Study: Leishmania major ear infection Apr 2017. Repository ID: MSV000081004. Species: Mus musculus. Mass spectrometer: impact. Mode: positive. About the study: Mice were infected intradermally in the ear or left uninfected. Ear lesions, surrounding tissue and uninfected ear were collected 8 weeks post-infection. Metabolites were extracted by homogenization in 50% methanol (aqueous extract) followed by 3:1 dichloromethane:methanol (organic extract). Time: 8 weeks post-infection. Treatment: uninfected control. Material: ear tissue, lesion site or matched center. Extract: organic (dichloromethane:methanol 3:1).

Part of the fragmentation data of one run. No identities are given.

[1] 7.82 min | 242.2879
m/z 242.2897 (100)
m/z 224.1676 (7)
m/z 202.1402 (8)
m/z 130.0533 (7)
m/z 129.0513 (18)
m/z 119.0952 (10)
m/z 115.0139 (8)
m/z 113.0226 (14)
m/z 111.0425 (9)
m/z 95.0112 (8)

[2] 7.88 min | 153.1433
m/z 153.1453 (100)
m/z 123.1049 (10)
m/z 97.0774 (8)
m/z 96.0845 (10)

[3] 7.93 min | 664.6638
m/z 646.6487 (6)
m/z 510.5572 (6)
m/z 268.2693 (15)
m/z 264.2708 (12)
m/z 251.2568 (14)
m/z 250.2574 (100)
m/z 238.2589 (8)
m/z 93.0756 (5)
m/z 82.0728 (14)
m/z 79.0624 (5)

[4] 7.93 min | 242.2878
m/z 242.2873 (100)
m/z 189.1145 (7)
m/z 181.0842 (8)
m/z 134.0773 (8)
m/z 131.0318 (13)
m/z 130.0475 (6)
m/z 129.0519 (12)
m/z 114.0208 (17)
m/z 113.0205 (7)
m/z 79.0273 (7)

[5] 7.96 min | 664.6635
m/z 646.6617 (4)
m/z 268.2667 (7)
m/z 264.2732 (6)
m/z 251.2588 (16)
m/z 250.2574 (100)
m/z 238.2592 (8)
m/z 95.0936 (5)
m/z 87.0520 (4)
m/z 82.0716 (13)
m/z 81.0780 (5)

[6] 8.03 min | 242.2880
m/z 242.2864 (100)
m/z 226.1103 (8)
m/z 201.1275 (10)
m/z 167.0682 (8)
m/z 162.1107 (5)
m/z 145.0477 (8)
m/z 131.0334 (7)
m/z 129.0547 (18)
m/z 128.1447 (8)
m/z 118.0503 (9)

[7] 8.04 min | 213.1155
m/z 196.0803 (42)
m/z 173.1002 (100)
m/z 169.0728 (68)
m/z 164.0792 (47)
m/z 157.0700 (89)
m/z 143.0763 (79)
m/z 113.0264 (45)
m/z 94.0723 (84)
m/z 77.0477 (74)

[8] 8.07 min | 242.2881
m/z 242.2876 (100)
m/z 178.1329 (7)
m/z 159.0972 (4)
m/z 147.0438 (8)
m/z 133.0241 (6)
m/z 129.0555 (12)
m/z 100.1171 (4)
m/z 99.1228 (4)

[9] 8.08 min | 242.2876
m/z 242.2895 (100)
m/z 181.0840 (5)
m/z 145.0499 (9)
m/z 129.0538 (12)
m/z 111.0452 (11)
m/z 85.0739 (7)

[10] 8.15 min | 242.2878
m/z 242.2897 (100)
m/z 223.1731 (6)
m/z 182.0561 (8)
m/z 168.1025 (8)
m/z 133.0279 (11)
m/z 129.0540 (16)
m/z 121.1098 (7)
m/z 111.0442 (9)
m/z 95.0142 (9)
m/z 85.1124 (13)

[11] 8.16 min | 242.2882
m/z 242.2886 (100)
m/z 223.1645 (8)
m/z 199.1028 (6)
m/z 160.0881 (6)
m/z 149.0197 (7)
m/z 147.0440 (15)
m/z 147.0254 (14)
m/z 146.0925 (7)
m/z 129.0495 (14)
m/z 85.1068 (14)

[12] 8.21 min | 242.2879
m/z 242.2860 (100)
m/z 164.0449 (8)
m/z 129.0521 (21)
m/z 118.0345 (8)
m/z 113.0267 (8)
m/z 111.0320 (8)
m/z 107.0682 (7)
m/z 98.0630 (7)
m/z 96.0138 (11)
m/z 85.1098 (14)

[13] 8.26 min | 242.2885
m/z 242.2899 (100)
m/z 240.2248 (10)
m/z 214.1161 (9)
m/z 207.1351 (8)
m/z 158.0759 (10)
m/z 145.0475 (7)
m/z 131.0357 (10)
m/z 129.0522 (19)
m/z 111.0297 (10)
m/z 85.1085 (12)

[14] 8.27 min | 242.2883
m/z 242.2886 (100)
m/z 227.1274 (6)
m/z 180.1228 (9)
m/z 169.0855 (8)
m/z 147.1650 (10)
m/z 146.0498 (8)
m/z 128.0426 (10)
m/z 95.0244 (10)
m/z 92.0641 (8)
m/z 85.1070 (13)

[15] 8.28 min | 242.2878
m/z 242.2871 (100)
m/z 200.1293 (7)
m/z 200.0956 (5)
m/z 171.0662 (5)
m/z 133.0792 (6)
m/z 130.0934 (5)
m/z 129.0528 (14)
m/z 119.0337 (5)
m/z 113.0224 (8)
m/z 86.0942 (5)

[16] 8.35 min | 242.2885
m/z 242.2882 (100)
m/z 175.1083 (7)
m/z 145.0594 (11)
m/z 133.0261 (7)
m/z 129.0542 (8)
m/z 121.0758 (10)
m/z 105.0512 (8)
m/z 92.0548 (5)
m/z 85.1095 (11)

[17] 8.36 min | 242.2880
m/z 242.2889 (100)
m/z 223.1628 (12)
m/z 129.0555 (5)
m/z 127.0347 (5)
m/z 119.0664 (7)
m/z 117.0811 (5)
m/z 113.0181 (8)
m/z 111.0419 (11)
m/z 95.0069 (5)
m/z 85.1093 (18)

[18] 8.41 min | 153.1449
m/z 153.1429 (100)
m/z 127.1125 (10)
m/z 125.1111 (21)
m/z 98.0882 (7)
m/z 96.0883 (17)
m/z 96.0513 (7)
m/z 81.0766 (9)

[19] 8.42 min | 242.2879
m/z 242.2886 (100)
m/z 231.1066 (7)
m/z 185.0303 (7)
m/z 160.0923 (6)
m/z 145.0242 (8)
m/z 132.0872 (7)
m/z 129.0538 (23)
m/z 127.0375 (11)
m/z 113.0225 (6)
m/z 77.0126 (7)

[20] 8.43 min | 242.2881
m/z 242.2889 (100)
m/z 227.1055 (8)
m/z 223.1573 (5)
m/z 158.0867 (6)
m/z 147.0392 (6)
m/z 145.0672 (7)
m/z 129.0552 (18)
m/z 129.0336 (8)
m/z 113.0239 (6)
m/z 111.0263 (7)

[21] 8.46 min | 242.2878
m/z 242.2865 (100)
m/z 174.1073 (9)
m/z 160.0930 (5)
m/z 147.0358 (8)
m/z 145.0466 (10)
m/z 138.0796 (6)
m/z 129.0568 (15)
m/z 113.0242 (16)
m/z 95.0134 (10)

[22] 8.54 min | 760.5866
m/z 185.0807 (7)
m/z 184.0774 (100)
m/z 125.0065 (17)
m/z 86.1039 (34)

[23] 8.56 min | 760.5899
m/z 760.5959 (3)
m/z 185.0844 (4)
m/z 184.0779 (100)
m/z 125.0062 (21)
m/z 86.1040 (35)

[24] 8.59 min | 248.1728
m/z 206.1431 (7)
m/z 189.1082 (4)
m/z 165.1195 (5)
m/z 160.1008 (6)
m/z 148.0940 (32)
m/z 125.0988 (9)
m/z 124.0937 (100)
m/z 107.0706 (7)
m/z 83.0684 (13)

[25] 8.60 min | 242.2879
m/z 242.2902 (100)
m/z 229.0995 (7)
m/z 223.1719 (8)
m/z 207.1432 (13)
m/z 200.0884 (7)
m/z 129.0523 (8)
m/z 111.0491 (6)
m/z 95.0257 (8)
m/z 85.1095 (8)

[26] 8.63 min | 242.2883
m/z 242.2869 (100)
m/z 203.0945 (5)
m/z 138.0619 (7)
m/z 135.0876 (10)
m/z 129.0571 (10)
m/z 108.0627 (10)

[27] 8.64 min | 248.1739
m/z 206.1451 (3)
m/z 165.1138 (5)
m/z 148.0935 (27)
m/z 125.0950 (3)
m/z 124.0938 (100)
m/z 107.0656 (10)
m/z 98.1102 (4)
m/z 83.0703 (7)

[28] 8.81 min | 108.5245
m/z 107.0189 (9)
m/z 106.0212 (91)
m/z 98.0157 (32)
m/z 97.0160 (100)
m/z 96.9101 (5)
m/z 93.0141 (26)
m/z 88.0114 (90)
m/z 86.9993 (18)

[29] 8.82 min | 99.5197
m/z 98.0127 (12)
m/z 97.0159 (100)
m/z 94.9522 (8)
m/z 92.9590 (9)
m/z 89.0105 (22)
m/z 88.0116 (56)
m/z 76.9427 (7)
m/z 74.9471 (5)

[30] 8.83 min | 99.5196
m/z 98.0162 (7)
m/z 97.0170 (100)
m/z 93.9542 (3)
m/z 89.0113 (3)
m/z 88.0115 (31)
m/z 86.9491 (3)
m/z 80.0034 (3)
m/z 79.0296 (5)
m/z 74.9458 (6)

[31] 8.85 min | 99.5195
m/z 98.0148 (31)
m/z 97.0161 (100)
m/z 92.9531 (13)
m/z 90.9541 (7)
m/z 89.0102 (7)
m/z 88.0094 (8)
m/z 87.9217 (9)
m/z 87.8660 (7)
m/z 84.0030 (13)
m/z 79.0054 (8)

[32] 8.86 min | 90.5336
m/z 88.0283 (23)
m/z 86.0266 (24)
m/z 86.0003 (27)
m/z 85.8758 (11)
m/z 79.0239 (100)
m/z 78.0978 (9)
m/z 77.0251 (22)

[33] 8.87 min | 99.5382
m/z 98.0124 (10)
m/z 97.0492 (7)
m/z 97.0167 (100)
m/z 92.9563 (6)
m/z 90.9577 (4)
m/z 90.0773 (6)
m/z 88.0135 (29)
m/z 87.0095 (9)
m/z 76.0043 (6)
m/z 74.9417 (7)

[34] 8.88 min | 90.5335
m/z 88.0307 (100)
m/z 86.0263 (53)
m/z 84.0013 (33)
m/z 82.9408 (16)
m/z 79.0239 (36)
m/z 77.0267 (36)

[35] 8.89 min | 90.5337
m/z 88.0291 (73)
m/z 88.0113 (24)
m/z 79.0263 (100)
m/z 77.0177 (26)

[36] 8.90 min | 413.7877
m/z 357.2366 (27)
m/z 339.2220 (100)
m/z 337.2092 (59)
m/z 190.9655 (53)
m/z 172.9579 (57)
m/z 163.0204 (36)
m/z 154.9467 (25)
m/z 136.9377 (47)
m/z 125.0036 (38)
m/z 86.1044 (93)

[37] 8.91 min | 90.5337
m/z 88.9273 (28)
m/z 88.0278 (51)
m/z 88.0121 (49)
m/z 87.9294 (50)
m/z 87.0101 (100)
m/z 79.0247 (33)
m/z 78.9997 (28)
m/z 77.8889 (16)
m/z 74.9561 (19)

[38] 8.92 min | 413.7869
m/z 339.2205 (51)
m/z 337.2082 (34)
m/z 216.9820 (24)
m/z 190.9678 (42)
m/z 172.9553 (19)
m/z 163.0215 (17)
m/z 154.9477 (31)
m/z 147.0019 (20)
m/z 125.0045 (31)
m/z 86.1035 (100)

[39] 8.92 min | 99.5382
m/z 98.0134 (38)
m/z 97.0161 (100)
m/z 96.0152 (52)
m/z 90.9543 (14)
m/z 89.0113 (21)
m/z 88.0318 (24)
m/z 88.0112 (36)
m/z 87.0119 (12)
m/z 79.0202 (9)
m/z 74.9452 (10)

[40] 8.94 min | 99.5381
m/z 98.0143 (22)
m/z 97.0163 (100)
m/z 96.0162 (66)
m/z 92.9577 (10)
m/z 90.9549 (12)
m/z 89.0113 (17)
m/z 88.0317 (35)
m/z 88.0104 (21)
m/z 87.9642 (6)
m/z 87.0133 (58)

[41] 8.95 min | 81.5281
m/z 79.0258 (100)
m/z 77.8995 (18)
m/z 77.0239 (34)
m/z 74.9832 (28)

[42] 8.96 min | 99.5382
m/z 98.0168 (18)
m/z 97.0162 (69)
m/z 96.0166 (62)
m/z 90.9553 (25)
m/z 89.0079 (13)
m/z 88.0313 (13)
m/z 88.0120 (46)
m/z 87.0118 (100)
m/z 79.0240 (21)
m/z 78.0048 (13)

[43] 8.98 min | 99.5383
m/z 97.0338 (31)
m/z 97.0164 (82)
m/z 96.0163 (100)
m/z 92.9521 (22)
m/z 90.9550 (27)
m/z 88.0305 (31)
m/z 88.0122 (44)
m/z 87.9947 (9)
m/z 87.0117 (62)
m/z 79.0271 (10)

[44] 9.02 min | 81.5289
m/z 79.1036 (30)
m/z 79.0259 (100)
m/z 77.0245 (48)
m/z 76.0328 (18)

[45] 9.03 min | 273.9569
m/z 269.9221 (10)
m/z 256.9067 (10)
m/z 234.9544 (23)
m/z 232.9358 (13)
m/z 211.9303 (12)
m/z 210.9493 (14)
m/z 194.9529 (10)
m/z 164.9185 (12)
m/z 158.9320 (10)
m/z 84.9671 (100)

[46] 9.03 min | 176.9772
m/z 164.9583 (14)
m/z 161.9600 (13)
m/z 135.9501 (13)
m/z 135.0127 (12)
m/z 126.9818 (16)
m/z 120.9851 (16)
m/z 112.9158 (13)
m/z 102.9755 (13)
m/z 102.9583 (14)
m/z 84.9673 (100)

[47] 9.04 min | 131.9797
m/z 121.9742 (16)
m/z 109.0030 (20)
m/z 99.0074 (70)
m/z 98.0135 (46)
m/z 97.0155 (100)
m/z 90.9580 (35)
m/z 90.9103 (20)
m/z 89.0114 (17)
m/z 86.1034 (88)
m/z 79.0050 (19)

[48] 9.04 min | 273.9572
m/z 239.9463 (12)
m/z 234.9591 (39)
m/z 228.9673 (11)
m/z 210.9569 (13)
m/z 208.9606 (15)
m/z 203.9391 (13)
m/z 198.9364 (15)
m/z 186.9347 (14)
m/z 164.9229 (19)
m/z 84.9673 (100)

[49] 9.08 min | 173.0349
m/z 150.0203 (76)
m/z 148.9785 (27)
m/z 132.0096 (40)
m/z 127.0037 (37)
m/z 122.0261 (100)
m/z 104.0163 (32)
m/z 102.9764 (33)
m/z 99.0108 (59)
m/z 84.9677 (56)
m/z 79.0048 (35)

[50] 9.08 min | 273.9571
m/z 262.9383 (13)
m/z 252.9652 (38)
m/z 235.0439 (13)
m/z 234.9564 (100)
m/z 232.9332 (20)
m/z 217.9348 (13)
m/z 209.9510 (20)
m/z 176.9426 (21)
m/z 102.9789 (30)
m/z 84.9666 (87)

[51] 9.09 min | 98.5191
m/z 97.0163 (26)
m/z 96.0170 (100)
m/z 95.0202 (13)
m/z 90.9539 (29)
m/z 87.0113 (84)
m/z 86.0143 (5)
m/z 79.0079 (9)
m/z 78.0075 (11)
m/z 75.0049 (6)
m/z 74.9455 (7)

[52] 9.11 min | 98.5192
m/z 97.0169 (19)
m/z 96.9981 (8)
m/z 96.0162 (100)
m/z 90.9538 (21)
m/z 89.0090 (12)
m/z 88.0304 (5)
m/z 88.0116 (5)
m/z 87.0114 (93)
m/z 79.0231 (5)
m/z 78.0071 (20)

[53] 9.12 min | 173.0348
m/z 150.0212 (50)
m/z 148.9809 (15)
m/z 132.0085 (25)
m/z 127.0031 (25)
m/z 125.9668 (18)
m/z 122.0246 (100)
m/z 117.0203 (24)
m/z 99.0108 (74)
m/z 97.0136 (19)
m/z 84.9655 (21)

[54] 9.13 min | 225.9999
m/z 184.9737 (26)
m/z 174.9879 (72)
m/z 132.9917 (19)
m/z 120.9566 (23)
m/z 119.9833 (32)
m/z 117.9881 (35)
m/z 116.9777 (100)
m/z 108.9574 (22)
m/z 90.9559 (27)
m/z 84.9655 (44)

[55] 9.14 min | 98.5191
m/z 97.0175 (23)
m/z 96.0171 (100)
m/z 95.0185 (17)
m/z 90.9571 (21)
m/z 88.0139 (8)
m/z 87.0119 (91)
m/z 86.0135 (16)
m/z 85.9480 (7)
m/z 84.0104 (10)
m/z 78.0088 (8)

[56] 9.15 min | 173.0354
m/z 150.0188 (41)
m/z 132.0085 (23)
m/z 127.0046 (15)
m/z 122.0246 (66)
m/z 104.0153 (20)
m/z 99.0103 (100)
m/z 97.0150 (20)
m/z 88.0232 (13)
m/z 84.9664 (12)
m/z 79.0037 (17)

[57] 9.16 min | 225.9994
m/z 184.9730 (41)
m/z 174.9909 (100)
m/z 156.9808 (26)
m/z 136.9594 (37)
m/z 126.9704 (24)
m/z 118.9732 (24)
m/z 118.9496 (27)
m/z 116.9772 (60)
m/z 90.9565 (20)
m/z 84.9676 (24)

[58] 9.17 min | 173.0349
m/z 150.0195 (19)
m/z 132.0068 (16)
m/z 127.0045 (23)
m/z 122.0249 (100)
m/z 108.9953 (20)
m/z 104.0168 (24)
m/z 99.0095 (44)
m/z 97.0119 (18)
m/z 81.0000 (28)
m/z 79.0050 (28)

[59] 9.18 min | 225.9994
m/z 186.9359 (22)
m/z 184.9744 (33)
m/z 178.9850 (28)
m/z 174.9893 (100)
m/z 158.9911 (31)
m/z 118.9495 (67)
m/z 117.9846 (37)
m/z 116.9794 (35)
m/z 114.9780 (25)
m/z 113.9725 (38)

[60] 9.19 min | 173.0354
m/z 150.0208 (40)
m/z 132.0044 (21)
m/z 127.0013 (29)
m/z 122.0248 (100)
m/z 104.0187 (31)
m/z 99.0087 (69)
m/z 97.0132 (43)
m/z 90.9105 (12)
m/z 84.9677 (16)
m/z 79.0061 (16)

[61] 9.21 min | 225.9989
m/z 184.9756 (62)
m/z 174.9882 (100)
m/z 174.9039 (22)
m/z 163.9423 (26)
m/z 157.9811 (21)
m/z 136.9602 (24)
m/z 135.9502 (35)
m/z 117.9839 (47)
m/z 116.9771 (30)
m/z 90.9555 (29)

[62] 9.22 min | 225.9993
m/z 184.9739 (54)
m/z 174.9888 (100)
m/z 156.9818 (33)
m/z 136.9572 (41)
m/z 118.9474 (14)
m/z 116.9795 (30)
m/z 114.9781 (18)
m/z 113.9699 (19)
m/z 104.9672 (21)
m/z 84.9668 (24)

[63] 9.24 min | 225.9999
m/z 202.9855 (21)
m/z 193.0016 (28)
m/z 184.9749 (83)
m/z 174.9877 (100)
m/z 156.9580 (20)
m/z 154.9666 (28)
m/z 136.9601 (26)
m/z 118.9480 (46)
m/z 116.9804 (51)
m/z 97.9762 (21)

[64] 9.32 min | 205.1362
m/z 199.9685 (12)
m/z 184.9710 (30)
m/z 180.9542 (15)
m/z 174.9894 (18)
m/z 166.9657 (22)
m/z 153.9664 (28)
m/z 151.9397 (11)
m/z 125.9926 (13)
m/z 102.9773 (22)
m/z 84.9676 (100)

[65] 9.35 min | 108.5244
m/z 105.0219 (13)
m/z 96.0166 (52)
m/z 95.0191 (4)
m/z 88.0131 (7)
m/z 87.0124 (100)
m/z 86.0141 (8)
m/z 78.0092 (4)

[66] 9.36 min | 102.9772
m/z 99.0067 (7)
m/z 97.0335 (38)
m/z 97.0198 (15)
m/z 88.0311 (100)
m/z 86.0308 (12)
m/z 79.0228 (18)
m/z 79.0027 (7)
m/z 77.0283 (10)
m/z 75.0106 (10)
m/z 74.9831 (10)

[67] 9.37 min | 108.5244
m/z 105.0217 (16)
m/z 104.0232 (9)
m/z 102.0482 (11)
m/z 97.0111 (8)
m/z 96.0163 (68)
m/z 90.9567 (13)
m/z 87.0108 (100)
m/z 86.0123 (10)
m/z 84.0131 (15)
m/z 78.0059 (32)

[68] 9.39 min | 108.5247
m/z 105.0222 (8)
m/z 99.9571 (10)
m/z 97.0168 (13)
m/z 96.0169 (55)
m/z 95.0183 (21)
m/z 87.0668 (6)
m/z 87.0129 (100)
m/z 86.0144 (12)
m/z 84.0080 (7)
m/z 78.0048 (8)

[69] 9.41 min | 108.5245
m/z 107.0204 (5)
m/z 106.0233 (6)
m/z 99.9554 (18)
m/z 96.0713 (5)
m/z 96.0159 (100)
m/z 95.0174 (16)
m/z 93.0165 (11)
m/z 90.9514 (13)
m/z 87.0114 (72)
m/z 78.0067 (15)

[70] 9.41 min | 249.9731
m/z 228.9524 (16)
m/z 226.9613 (17)
m/z 205.9329 (21)
m/z 204.9501 (33)
m/z 203.9433 (100)
m/z 185.9312 (31)
m/z 174.9884 (21)
m/z 170.9218 (23)
m/z 168.9319 (24)
m/z 167.9252 (35)

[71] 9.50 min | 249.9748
m/z 234.9494 (20)
m/z 228.9494 (16)
m/z 205.9355 (13)
m/z 204.9489 (30)
m/z 203.9432 (100)
m/z 186.9378 (25)
m/z 185.9304 (13)
m/z 174.9894 (16)
m/z 174.9056 (11)
m/z 167.9194 (21)

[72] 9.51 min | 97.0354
m/z 90.9538 (30)
m/z 87.0119 (100)
m/z 86.0135 (11)
m/z 85.0162 (7)
m/z 79.0012 (5)

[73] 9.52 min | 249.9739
m/z 227.9571 (14)
m/z 208.9384 (11)
m/z 204.9625 (14)
m/z 204.9401 (16)
m/z 203.9419 (100)
m/z 200.9535 (14)
m/z 185.9362 (30)
m/z 184.9747 (14)
m/z 167.9254 (31)
m/z 102.9756 (14)

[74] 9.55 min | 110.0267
m/z 106.0208 (5)
m/z 105.0205 (9)
m/z 99.9550 (8)
m/z 96.0163 (88)
m/z 95.0191 (5)
m/z 90.9553 (5)
m/z 87.0115 (100)
m/z 78.0072 (5)

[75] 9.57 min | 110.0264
m/z 105.0205 (11)
m/z 99.9559 (7)
m/z 97.0177 (10)
m/z 96.0164 (100)
m/z 90.9533 (4)
m/z 88.0124 (4)
m/z 87.0121 (92)
m/z 86.0163 (3)
m/z 78.0075 (7)

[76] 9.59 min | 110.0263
m/z 106.0205 (5)
m/z 105.0216 (8)
m/z 99.9548 (10)
m/z 97.0167 (6)
m/z 96.0164 (99)
m/z 90.9536 (10)
m/z 87.0117 (100)
m/z 86.0148 (6)
m/z 84.0104 (4)
m/z 78.0066 (8)

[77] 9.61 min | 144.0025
m/z 133.9809 (10)
m/z 122.0269 (19)
m/z 121.9712 (50)
m/z 120.9860 (12)
m/z 99.0120 (9)
m/z 97.0156 (24)
m/z 84.9669 (100)
m/z 80.9569 (10)
m/z 79.0056 (30)
m/z 76.9612 (11)

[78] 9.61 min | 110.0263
m/z 105.0205 (8)
m/z 99.9539 (3)
m/z 97.0168 (6)
m/z 96.0161 (71)
m/z 95.0193 (4)
m/z 90.9545 (7)
m/z 87.0118 (100)
m/z 78.0071 (11)

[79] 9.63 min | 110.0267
m/z 105.0210 (11)
m/z 99.9542 (10)
m/z 97.0173 (6)
m/z 96.0166 (92)
m/z 95.0181 (3)
m/z 90.9558 (6)
m/z 87.0118 (100)
m/z 86.0126 (8)
m/z 78.0074 (11)

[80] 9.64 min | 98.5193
m/z 96.9989 (6)
m/z 96.0171 (100)
m/z 95.0195 (8)
m/z 93.0160 (6)
m/z 90.9549 (30)
m/z 89.9556 (5)
m/z 87.0119 (82)
m/z 86.9785 (5)
m/z 86.0122 (5)
m/z 84.0114 (6)

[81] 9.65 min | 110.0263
m/z 106.0232 (4)
m/z 105.0218 (11)
m/z 99.9551 (8)
m/z 97.0161 (4)
m/z 96.0163 (66)
m/z 90.9552 (6)
m/z 87.0119 (100)
m/z 78.0061 (7)

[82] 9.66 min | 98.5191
m/z 96.0158 (75)
m/z 94.0168 (5)
m/z 92.0132 (3)
m/z 90.9547 (29)
m/z 88.0280 (3)
m/z 87.0114 (100)
m/z 86.0147 (9)
m/z 84.0134 (5)

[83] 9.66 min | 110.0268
m/z 106.0218 (4)
m/z 105.0221 (7)
m/z 99.9549 (5)
m/z 97.0168 (5)
m/z 96.0167 (84)
m/z 90.9536 (7)
m/z 87.0117 (100)
m/z 83.0043 (3)
m/z 78.0070 (8)

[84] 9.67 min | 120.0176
m/z 120.0142 (14)
m/z 115.0064 (20)
m/z 111.9701 (9)
m/z 100.0318 (12)
m/z 97.0713 (15)
m/z 97.0011 (100)
m/z 95.0287 (17)
m/z 90.9568 (9)
m/z 89.9723 (10)
m/z 78.9929 (25)

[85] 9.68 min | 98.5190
m/z 97.0171 (6)
m/z 96.0165 (94)
m/z 95.0187 (4)
m/z 93.0268 (4)
m/z 90.9554 (43)
m/z 89.9459 (4)
m/z 88.0129 (3)
m/z 87.0119 (100)
m/z 86.0137 (11)
m/z 79.9916 (3)

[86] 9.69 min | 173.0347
m/z 150.0184 (62)
m/z 148.9827 (27)
m/z 122.0231 (68)
m/z 108.9934 (20)
m/z 108.9171 (23)
m/z 107.9554 (28)
m/z 90.9113 (19)
m/z 89.9468 (20)
m/z 85.0696 (15)
m/z 84.9670 (100)

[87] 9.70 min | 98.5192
m/z 97.0171 (4)
m/z 96.0171 (100)
m/z 95.0153 (5)
m/z 90.9544 (16)
m/z 88.0118 (6)
m/z 87.0115 (63)
m/z 86.0125 (5)
m/z 78.0055 (7)

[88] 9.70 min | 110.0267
m/z 106.0223 (3)
m/z 105.0203 (12)
m/z 99.9545 (9)
m/z 97.0168 (5)
m/z 96.0168 (97)
m/z 90.9559 (4)
m/z 87.0117 (100)
m/z 86.0134 (5)
m/z 78.0068 (9)

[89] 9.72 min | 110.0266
m/z 105.0205 (12)
m/z 99.9542 (6)
m/z 97.0173 (7)
m/z 96.0166 (90)
m/z 90.9544 (9)
m/z 87.0119 (100)
m/z 86.0142 (3)
m/z 78.0059 (7)

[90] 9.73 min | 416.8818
m/z 365.8647 (41)
m/z 338.8898 (29)
m/z 335.8552 (63)
m/z 334.8833 (33)
m/z 329.8484 (37)
m/z 320.8868 (29)
m/z 320.8540 (42)
m/z 319.8563 (27)
m/z 317.8413 (36)
m/z 303.8723 (100)

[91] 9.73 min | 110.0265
m/z 106.0234 (5)
m/z 105.0210 (14)
m/z 99.9553 (9)
m/z 97.0172 (5)
m/z 96.0164 (84)
m/z 95.0178 (5)
m/z 90.9542 (8)
m/z 87.0115 (100)
m/z 86.0135 (4)
m/z 78.0073 (11)

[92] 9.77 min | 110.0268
m/z 105.0227 (6)
m/z 99.9555 (5)
m/z 97.0158 (6)
m/z 96.0166 (66)
m/z 95.0201 (7)
m/z 90.9545 (9)
m/z 87.0118 (100)
m/z 86.0126 (4)
m/z 78.0067 (6)

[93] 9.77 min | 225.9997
m/z 184.9728 (53)
m/z 174.9892 (100)
m/z 158.9962 (38)
m/z 156.9779 (20)
m/z 136.9603 (27)
m/z 131.9816 (16)
m/z 118.9476 (36)
m/z 116.9780 (24)
m/z 113.9703 (41)
m/z 97.9750 (20)

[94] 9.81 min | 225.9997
m/z 184.9743 (78)
m/z 184.9509 (24)
m/z 174.9889 (100)
m/z 156.9789 (28)
m/z 138.9725 (22)
m/z 136.9578 (46)
m/z 118.9499 (31)
m/z 116.9789 (20)
m/z 114.9777 (22)
m/z 90.9548 (41)

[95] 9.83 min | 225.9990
m/z 186.9679 (15)
m/z 184.9736 (41)
m/z 174.9900 (100)
m/z 156.9769 (25)
m/z 136.9579 (31)
m/z 118.9469 (39)
m/z 113.9692 (19)
m/z 97.9740 (24)
m/z 90.9548 (28)
m/z 84.9683 (20)

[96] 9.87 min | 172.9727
m/z 150.0173 (27)
m/z 127.0061 (14)
m/z 125.9723 (19)
m/z 122.0652 (15)
m/z 122.0260 (27)
m/z 107.9579 (21)
m/z 102.9818 (20)
m/z 99.0118 (28)
m/z 90.9089 (13)
m/z 84.9669 (100)

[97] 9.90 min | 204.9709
m/z 187.9568 (13)
m/z 178.9543 (31)
m/z 174.9908 (61)
m/z 156.9831 (16)
m/z 138.9969 (12)
m/z 131.9992 (15)
m/z 125.9980 (13)
m/z 116.9782 (11)
m/z 84.9670 (100)
m/z 74.9605 (17)

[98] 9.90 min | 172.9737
m/z 150.0194 (19)
m/z 149.9459 (12)
m/z 142.9888 (18)
m/z 122.0267 (13)
m/z 120.9870 (18)
m/z 120.9663 (13)
m/z 104.0177 (14)
m/z 102.9776 (33)
m/z 99.0156 (13)
m/z 84.9661 (100)

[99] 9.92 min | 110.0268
m/z 106.0209 (6)
m/z 105.0224 (13)
m/z 97.0179 (8)
m/z 96.0167 (79)
m/z 90.9561 (8)
m/z 88.0312 (6)
m/z 87.0113 (100)
m/z 86.0136 (8)
m/z 84.0090 (5)
m/z 78.0067 (10)

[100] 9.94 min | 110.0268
m/z 105.0219 (9)
m/z 99.9533 (7)
m/z 97.0166 (4)
m/z 96.0162 (73)
m/z 95.0190 (6)
m/z 90.9556 (4)
m/z 87.0122 (100)
m/z 78.0070 (9)
